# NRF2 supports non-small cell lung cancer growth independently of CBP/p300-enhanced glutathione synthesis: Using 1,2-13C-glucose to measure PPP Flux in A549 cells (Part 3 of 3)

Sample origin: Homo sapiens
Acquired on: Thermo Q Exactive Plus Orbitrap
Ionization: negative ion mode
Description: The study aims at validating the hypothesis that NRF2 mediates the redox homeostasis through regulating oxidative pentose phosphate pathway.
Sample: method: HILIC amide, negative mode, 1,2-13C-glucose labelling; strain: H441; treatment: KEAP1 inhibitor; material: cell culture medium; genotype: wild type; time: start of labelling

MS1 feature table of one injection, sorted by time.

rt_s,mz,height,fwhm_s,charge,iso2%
172,144.056,5.6e5,4,-,-
172,104.024,5.3e5,1,-,-
172,134.071,5.1e5,2,-,-
172,138.066,5.1e5,2,-,-
172,173.082,4.3e5,4,-,-
172,189.077,4.2e5,4,1,-
172,178.061,3.7e5,2,-,-
172,172.062,3.5e5,4,-,-
172,108.055,3.2e5,4,-,-
172,67.029,3.0e5,1,-,-
172,205.072,3.0e5,5,-,-
172,65.997,2.8e5,2,-,-
172,161.082,2.7e5,4,-,-
172,183.067,2.7e5,4,-,-
172,82.040,2.6e5,6,-,-
172,139.050,2.4e5,2,-,-
172,96.055,2.2e5,5,-,-
172,214.073,2.2e5,4,-,-
172,200.093,2.1e5,5,-,-
172,106.076,2.0e5,2,-,-
172,193.072,2.0e5,2,-,-
172,93.008,2.0e5,3,-,-
172,81.044,2.0e5,2,-,-
172,140.045,1.9e5,4,-,-
172,120.019,1.8e5,5,-,-
172,158.071,1.8e5,2,-,-
172,158.046,1.8e5,5,-,-
172,106.044,1.8e5,4,-,-
172,80.024,1.7e5,1,-,-
172,174.078,1.7e5,4,-,-
172,127.050,1.6e5,7,-,-
172,165.077,1.6e5,2,-,-
172,106.036,1.5e5,2,-,-
172,192.077,1.5e5,2,-,-
172,191.093,1.5e5,4,-,-
172,133.059,1.5e5,4,-,-
172,179.057,1.4e5,5,-,-
172,106.043,1.4e5,3,-,-
172,79.029,1.4e5,2,-,-
172,180.077,1.4e5,4,-,-
